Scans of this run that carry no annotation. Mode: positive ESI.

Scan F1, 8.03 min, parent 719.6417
strong (>30%): 369.352 719.636
medium (5-30%): 85.103 135.116 273.255 351.289 370.350 702.390
weak (<5%): 165.162 203.179

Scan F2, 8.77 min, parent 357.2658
strong (>30%): 73.066 87.045 171.079 324.984
medium (5-30%): 81.067 224.892

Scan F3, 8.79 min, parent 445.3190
strong (>30%): 445.313
medium (5-30%): 69.032 341.015 370.179 427.357
weak (<5%): 73.045 174.893 302.251

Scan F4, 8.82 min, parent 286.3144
strong (>30%): 286.310
medium (5-30%): 62.060 203.105 205.162
weak (<5%): 268.297

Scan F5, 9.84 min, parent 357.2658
strong (>30%): 357.261
medium (5-30%): 357.145
weak (<5%): 357.523

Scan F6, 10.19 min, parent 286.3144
strong (>30%): 62.060 286.313
medium (5-30%): 97.101 181.104
weak (<5%): 128.142

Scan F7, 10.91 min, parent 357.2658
strong (>30%): 357.261
medium (5-30%): 87.045 97.065 133.100 159.102 282.278

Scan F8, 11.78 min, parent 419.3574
strong (>30%): 107.049
medium (5-30%): 171.136 209.119
weak (<5%): 193.111

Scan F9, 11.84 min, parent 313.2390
strong (>30%): 313.236
medium (5-30%): 268.272

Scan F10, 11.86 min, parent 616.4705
strong (>30%): 89.060 599.435 616.462
medium (5-30%): 133.086 202.084 221.139 281.135 283.181 459.296 581.549

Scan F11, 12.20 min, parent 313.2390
strong (>30%): 221.040 257.131

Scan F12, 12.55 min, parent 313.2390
strong (>30%): 313.235
medium (5-30%): 166.096 272.257 296.331

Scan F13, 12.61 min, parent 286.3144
strong (>30%): 286.311
medium (5-30%): 116.966 269.298

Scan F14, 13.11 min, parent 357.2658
strong (>30%): 357.261
medium (5-30%): 95.085
weak (<5%): 200.113

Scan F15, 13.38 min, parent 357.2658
strong (>30%): 357.263
medium (5-30%): 89.060 109.103
weak (<5%): 113.041 300.293

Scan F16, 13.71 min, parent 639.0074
strong (>30%): 228.983
medium (5-30%): 64.977 104.992 186.996 268.998 392.989 474.993

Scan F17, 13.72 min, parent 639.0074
strong (>30%): 228.983 392.989 474.993
medium (5-30%): 64.977 186.995 268.998 433.003 556.995
weak (<5%): 639.000

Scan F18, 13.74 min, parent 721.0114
strong (>30%): 228.983 392.989
medium (5-30%): 64.977 186.995 268.998 433.002 474.992
weak (<5%): 270.001

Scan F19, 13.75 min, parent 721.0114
strong (>30%): 228.983 392.989 474.992 556.996
medium (5-30%): 64.977 268.998 433.003 515.005 638.997 721.002

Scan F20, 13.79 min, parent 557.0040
strong (>30%): 228.982 392.989
medium (5-30%): 64.976 268.997 474.991
weak (<5%): 186.994 393.990

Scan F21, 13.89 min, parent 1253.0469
strong (>30%): 515.010 597.007 679.011 843.019 925.026
medium (5-30%): 433.002 638.988 761.012 1006.960 1089.029

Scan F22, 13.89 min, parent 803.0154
strong (>30%): 228.983 392.990 474.993 556.996
medium (5-30%): 186.996 268.998 351.001 433.006 639.000
weak (<5%): 393.991

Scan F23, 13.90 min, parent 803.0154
strong (>30%): 392.990 474.993 556.995 638.999 721.002
medium (5-30%): 228.984 268.998 433.001 515.006 597.016

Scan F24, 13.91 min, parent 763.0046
strong (>30%): 188.968 228.983 268.998 352.975 434.977 516.983
medium (5-30%): 186.995 270.000 271.001 392.989

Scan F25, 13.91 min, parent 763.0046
strong (>30%): 268.998 434.978 516.982 598.985 680.986
medium (5-30%): 186.996 392.991 433.004 474.994 556.998

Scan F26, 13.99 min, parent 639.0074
strong (>30%): 228.983 392.990 474.992
medium (5-30%): 64.978 268.998 556.996
weak (<5%): 310.988 475.998

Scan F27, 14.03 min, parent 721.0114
strong (>30%): 228.983 392.990
medium (5-30%): 268.997 474.991
weak (<5%): 64.978 556.996

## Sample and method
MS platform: 6560 Q-TOF LC/MS
Study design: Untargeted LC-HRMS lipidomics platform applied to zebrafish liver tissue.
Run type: pooled QC
Dataset: Lipidomics of zebrafish liver tissues
